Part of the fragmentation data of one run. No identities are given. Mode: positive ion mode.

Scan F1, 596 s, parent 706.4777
#1 87.0426,6%
#2 135.0003,4%
#3 157.1001,4%
#4 176.1317,4%
#5 190.9024,5%
#6 203.0559,10%
#7 215.1436,4%
#8 244.1650,5%
#9 253.1439,4%
#10 272.1847,5%
#11 320.3291,4%
#12 324.8790,5%
#13 350.2109,4%
#14 357.1623,4%
#15 387.0651,4%
#16 441.1894,5%
#17 505.3352,4%
#18 557.2845,4%
#19 629.6578,4%
#20 667.4526,4%
#21 703.5070,6%
#22 703.9853,8%
#23 704.0194,10%
#24 704.1603,10%
#25 704.3711,4%
#26 704.4951,8%
#27 704.5724,8%
#28 706.4810,100%

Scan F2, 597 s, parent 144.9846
#1 121.9661,100%
#2 122.9631,4%
#3 123.9613,8%
#4 131.9605,27%
#5 133.9513,5%
#6 144.9835,27%

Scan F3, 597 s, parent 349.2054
#1 115.9685,78%
#2 140.9626,56%
#3 177.1045,81%
#4 183.2081,100%
#5 207.0226,97%
#6 210.0803,62%
#7 237.9704,91%
#8 256.1366,69%
#9 273.0331,59%
#10 303.1485,59%
#11 333.1468,59%
#12 347.1674,53%
#13 347.2419,56%
#14 347.6794,66%

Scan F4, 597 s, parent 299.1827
#1 115.9612,9%
#2 128.9809,5%
#3 133.0990,7%
#4 184.8853,8%
#5 224.0766,7%
#6 239.1261,5%
#7 253.0315,7%
#8 253.1753,16%
#9 257.9896,6%
#10 271.0735,5%
#11 277.0000,13%
#12 280.1006,9%
#13 285.0742,9%
#14 297.1639,9%
#15 299.1831,100%

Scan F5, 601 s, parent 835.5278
#1 169.1280,6%
#2 173.0771,100%
#3 261.0751,7%
#4 266.9926,6%
#5 293.2033,5%
#6 305.2119,9%
#7 311.8644,6%
#8 333.2097,5%
#9 363.1775,8%
#10 363.9147,8%
#11 390.0265,7%
#12 401.9409,6%
#13 438.2863,5%
#14 511.3187,8%
#15 555.3814,6%
#16 605.4373,6%
#17 612.4225,6%
#18 624.9643,5%
#19 670.9500,7%
#20 686.4295,5%
#21 696.9811,6%
#22 701.4651,6%
#23 708.1339,5%
#24 738.9860,5%
#25 751.9973,5%
#26 770.4860,6%
#27 796.7996,6%
#28 798.3068,6%
#29 813.4655,6%
#30 815.5526,7%
#31 816.6583,6%
#32 831.5963,5%
#33 831.9009,15%
#34 832.5737,10%
#35 832.9164,6%
#36 833.4421,5%

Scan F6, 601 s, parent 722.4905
#1 439.2049,7%
#2 495.2617,12%
#3 496.2711,5%
#4 551.3253,9%
#5 552.3386,5%
#6 607.3941,9%
#7 663.4551,18%
#8 664.4581,5%
#9 685.4357,100%
#10 686.4454,29%
#11 687.4358,5%

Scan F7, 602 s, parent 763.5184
#1 101.0710,100%
#2 102.0726,14%
#3 133.0661,6%
#4 173.0743,9%
#5 225.0480,8%
#6 237.1126,11%
#7 291.2158,6%
#8 297.0604,9%
#9 369.2003,8%
#10 445.2794,7%
#11 467.8429,10%
#12 541.0284,6%
#13 563.3621,6%
#14 582.3882,9%
#15 594.1418,9%
#16 595.1434,6%
#17 615.4395,8%
#18 622.0169,6%
#19 625.2241,6%
#20 665.3349,6%
#21 680.5026,7%
#22 687.4742,6%
#23 703.6691,9%
#24 706.1545,27%
#25 706.4760,6%
#26 706.8367,6%
#27 715.4282,6%
#28 719.2169,10%
#29 728.2984,6%
#30 760.0222,8%
#31 760.5138,8%
#32 760.6359,8%
#33 760.7768,9%
#34 761.0122,22%
#35 761.0827,6%
#36 761.5341,13%

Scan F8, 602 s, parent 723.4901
#1 495.2668,4%
#2 551.3348,5%
#3 607.3875,5%
#4 663.4554,11%
#5 664.4536,6%
#6 685.4354,100%
#7 686.4436,29%
#8 687.4430,5%

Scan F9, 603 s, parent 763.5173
#1 99.0823,7%
#2 101.0714,100%
#3 102.0745,7%
#4 146.1110,5%
#5 158.0549,6%
#6 203.0501,4%
#7 216.9210,4%
#8 253.1012,5%
#9 292.0849,6%
#10 295.0161,5%
#11 309.2853,9%
#12 485.1928,4%
#13 489.2386,5%
#14 503.3445,7%
#15 505.2368,5%
#16 521.1011,9%
#17 549.9016,4%
#18 570.9722,4%
#19 593.4977,5%
#20 640.0812,4%
#21 673.3343,5%
#22 705.4012,4%
#23 706.4700,8%
#24 706.8017,9%
#25 707.1544,5%
#26 711.4846,8%
#27 727.0266,8%
#28 730.0176,6%
#29 730.5063,6%
#30 733.2453,4%
#31 734.4515,7%
#32 738.4894,5%
#33 760.5112,39%
#34 761.0168,11%
#35 761.5992,5%
#36 761.6743,4%

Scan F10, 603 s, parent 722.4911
#1 383.1423,6%
#2 439.2046,6%
#3 495.2672,10%
#4 551.3307,12%
#5 607.3936,6%
#6 663.4515,19%
#7 664.4598,9%
#8 685.4355,100%
#9 686.4360,34%

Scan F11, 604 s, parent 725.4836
#1 495.2702,6%
#2 551.3276,4%
#3 663.4523,10%
#4 664.4576,9%
#5 685.4364,100%
#6 686.4414,41%
#7 687.4421,9%

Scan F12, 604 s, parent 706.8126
#1 115.0747,6%
#2 133.9735,6%
#3 166.0525,7%
#4 175.1360,9%
#5 189.0471,6%
#6 195.0215,6%
#7 217.1068,11%
#8 248.1659,8%
#9 257.1447,9%
#10 267.1708,11%
#11 273.1968,17%
#12 309.2716,15%
#13 325.2149,8%
#14 356.9985,6%
#15 390.2642,7%
#16 457.2859,9%
#17 466.1964,9%
#18 477.1967,7%
#19 525.3464,6%
#20 540.0720,7%
#21 555.3809,6%
#22 582.3903,6%
#23 607.3869,7%
#24 641.4362,10%
#25 663.4505,6%
#26 669.0120,9%
#27 695.2264,7%
#28 699.0638,8%
#29 703.5029,8%
#30 703.5428,7%
#31 704.4878,14%
#32 704.7833,8%
#33 706.8143,100%

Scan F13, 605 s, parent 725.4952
#1 439.2022,5%
#2 495.2657,4%
#3 607.3889,5%
#4 663.4436,11%
#5 664.4619,6%
#6 685.4335,100%
#7 686.4387,53%
#8 687.4425,13%
#9 725.4899,11%

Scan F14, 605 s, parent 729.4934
#1 685.4368,100%
#2 686.4396,45%
#3 687.4450,12%
#4 725.8373,5%
#5 726.1613,5%
#6 729.4850,5%

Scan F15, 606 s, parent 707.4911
#1 81.0323,26%
#2 207.1342,27%
#3 259.0535,21%
#4 263.1364,23%
#5 301.9102,26%
#6 319.1669,25%
#7 321.3313,20%
#8 396.1790,25%
#9 451.2798,28%
#10 458.8101,21%
#11 475.2919,39%
#12 496.3381,28%
#13 551.3401,47%
#14 554.8723,23%
#15 574.3788,37%
#16 622.0343,22%
#17 641.4691,25%
#18 645.5519,31%
#19 658.8572,23%
#20 663.4493,22%
#21 672.4491,31%
#22 689.2563,19%
#23 699.4904,25%
#24 704.0435,37%
#25 704.4990,76%
#26 705.4883,55%
#27 705.7702,37%
#28 705.8063,30%
#29 707.4966,100%

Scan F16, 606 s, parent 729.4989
#1 685.4352,100%
#2 686.4392,53%
#3 687.4464,16%
#4 688.4551,4%
#5 726.1691,6%

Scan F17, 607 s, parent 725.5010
#1 495.2636,4%
#2 663.4537,9%
#3 685.4354,100%
#4 686.4423,38%
#5 687.4333,8%
#6 725.4908,15%

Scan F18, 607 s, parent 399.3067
#1 93.0817,6%
#2 99.0773,6%
#3 119.0832,9%
#4 156.1107,6%
#5 191.1397,6%
#6 191.9585,5%
#7 196.9193,7%
#8 210.9126,6%
#9 240.0848,5%
#10 267.1287,6%
#11 273.1132,6%
#12 294.9204,5%
#13 303.9602,6%
#14 313.9444,6%
#15 346.9933,8%
#16 348.9904,14%
#17 349.9816,6%
#18 352.6729,6%
#19 353.1950,9%
#20 355.9889,8%
#21 357.9918,5%
#22 358.9940,5%
#23 366.9996,7%
#24 367.9937,24%
#25 368.9879,8%
#26 369.1813,6%
#27 378.0001,43%
#28 378.9922,22%
#29 382.4025,6%
#30 383.3990,5%
#31 387.0639,10%
#32 397.1201,7%
#33 397.2346,10%
#34 397.2834,5%
#35 397.3196,8%
#36 399.3127,100%

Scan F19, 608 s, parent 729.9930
#1 685.4362,100%
#2 686.4412,62%
#3 687.4467,17%
#4 688.4332,4%
#5 726.1691,11%
#6 726.5102,7%
#7 729.9938,8%

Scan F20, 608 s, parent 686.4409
#1 101.0566,2%
#2 183.1117,1%
#3 188.0412,1%
#4 247.0526,1%
#5 249.1133,1%
#6 293.1081,2%
#7 305.1868,1%
#8 329.9805,1%
#9 353.7824,2%
#10 356.9106,1%
#11 365.1690,2%
#12 383.1294,1%
#13 397.1586,2%
#14 399.9906,2%
#15 482.6510,2%
#16 504.0920,1%
#17 518.2581,1%
#18 568.6666,1%
#19 637.9050,2%
#20 681.8634,1%
#21 682.7984,1%
#22 683.0233,1%
#23 683.7174,1%
#24 686.4423,100%

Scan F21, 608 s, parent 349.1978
#1 120.9993,53%
#2 121.0348,78%
#3 133.9710,50%
#4 158.9612,78%
#5 192.1555,53%
#6 223.1030,56%
#7 240.0327,62%
#8 304.2096,59%
#9 327.8606,100%
#10 331.2438,69%
#11 347.1466,88%
#12 347.1924,59%

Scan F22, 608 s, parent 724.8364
#1 439.2081,6%
#2 495.2654,5%
#3 663.4399,8%
#4 685.4345,100%
#5 686.4368,37%
#6 687.4386,5%

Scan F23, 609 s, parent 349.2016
#1 135.0007,22%
#2 154.0536,17%
#3 163.1107,14%
#4 165.0525,15%
#5 263.0660,16%
#6 289.1418,12%
#7 291.1235,33%
#8 298.1383,16%
#9 333.2028,17%
#10 347.1483,22%
#11 347.1759,100%

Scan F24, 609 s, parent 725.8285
#1 439.2083,4%
#2 663.4550,10%
#3 664.4563,4%
#4 685.4368,100%
#5 686.4411,48%
#6 687.4408,14%
#7 723.5032,8%
#8 725.8298,38%

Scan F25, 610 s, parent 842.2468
#1 135.1166,34%
#2 162.9072,38%
#3 173.0679,29%
#4 184.8919,27%
#5 244.1574,40%
#6 309.2773,26%
#7 315.1147,28%
#8 417.3154,36%
#9 466.2970,37%
#10 508.4188,27%
#11 530.0089,27%
#12 589.3806,36%
#13 619.3874,29%
#14 650.9027,37%
#15 671.7473,34%
#16 675.9860,31%
#17 705.5024,27%
#18 707.4676,28%
#19 737.5188,31%
#20 786.5478,27%
#21 796.8450,36%
#22 800.0438,36%
#23 803.7137,33%
#24 803.8976,27%
#25 813.5540,44%
#26 818.2158,28%
#27 827.0614,42%
#28 838.5707,38%
#29 839.5788,66%
#30 839.7286,41%
#31 839.9903,49%
#32 840.1055,78%
#33 840.2841,27%
#34 840.3331,33%
#35 840.5770,80%
#36 842.2402,100%

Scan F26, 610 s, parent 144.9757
#1 121.9655,100%
#2 123.9645,5%
#3 131.9608,13%

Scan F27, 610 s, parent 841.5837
#1 101.0974,13%
#2 173.0785,9%
#3 195.0978,9%
#4 213.1070,13%
#5 251.0492,10%
#6 262.1208,12%
#7 300.9552,8%
#8 362.2211,11%
#9 474.3314,8%
#10 496.8277,9%
#11 516.3445,9%
#12 555.3790,9%
#13 570.3683,11%
#14 628.9751,10%
#15 673.0043,10%
#16 676.0392,8%
#17 698.4688,11%
#18 730.4493,9%
#19 768.0369,8%
#20 786.5462,10%
#21 795.8631,9%
#22 797.0557,19%
#23 812.9133,16%
#24 823.2348,10%
#25 826.6600,14%
#26 837.5621,14%
#27 838.0595,14%
#28 838.7807,12%
#29 839.5051,10%
#30 839.6877,8%
#31 839.7720,8%
#32 839.9177,9%
#33 841.5797,100%

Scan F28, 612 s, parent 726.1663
#1 101.0916,5%
#2 117.0914,8%
#3 133.0960,6%
#4 153.0906,6%
#5 215.1441,5%
#6 227.8097,5%
#7 247.8298,9%
#8 267.1715,6%
#9 269.1380,5%
#10 273.1805,6%
#11 424.0454,6%
#12 445.2644,9%
#13 473.9904,6%
#14 485.9290,6%
#15 496.2650,6%
#16 501.3184,6%
#17 536.9612,5%
#18 555.0453,6%
#19 639.0452,5%
#20 642.9134,7%
#21 662.5004,6%
#22 664.4465,6%
#23 685.4410,97%
#24 686.4371,69%
#25 687.4521,17%
#26 688.4418,6%
#27 710.2394,6%
#28 722.8942,6%
#29 723.8453,11%
#30 724.4388,8%
#31 726.1615,100%

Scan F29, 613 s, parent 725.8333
#1 81.0327,6%
#2 175.1296,4%
#3 215.1471,5%
#4 221.0097,4%
#5 267.1795,8%
#6 293.1954,5%
#7 324.8768,5%
#8 343.9034,5%
#9 351.0738,7%
#10 437.2807,5%
#11 447.2867,7%
#12 447.3174,4%
#13 466.2949,4%
#14 552.3433,6%
#15 555.2307,4%
#16 571.2316,7%
#17 598.3726,7%
#18 634.0833,4%
#19 652.7144,4%
#20 654.9559,6%
#21 685.4338,44%
#22 685.5177,5%
#23 686.4402,28%
#24 687.4329,10%
#25 706.4759,4%
#26 707.9594,6%
#27 708.6146,6%
#28 715.0814,4%
#29 724.1882,8%
#30 725.8312,100%

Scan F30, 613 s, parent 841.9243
#1 186.1264,9%
#2 213.0291,11%
#3 255.1588,7%
#4 271.0821,7%
#5 318.1656,8%
#6 322.9765,8%
#7 369.9161,12%
#8 383.2140,7%
#9 388.9761,7%
#10 407.2667,10%
#11 409.2628,11%
#12 431.2633,8%
#13 509.1310,9%
#14 515.4998,8%
#15 545.8743,8%
#16 604.3992,8%
#17 677.0284,7%
#18 697.7850,13%
#19 715.2764,8%
#20 729.9931,7%
#21 779.9690,8%
#22 785.8431,10%
#23 787.5585,11%
#24 790.5530,10%
#25 792.3904,9%
#26 797.0704,9%
#27 820.8951,8%
#28 825.8241,10%
#29 837.4936,8%
#30 838.5359,13%
#31 840.0179,11%
#32 840.0698,11%
#33 840.2625,35%
#34 840.3303,15%
#35 841.9156,100%
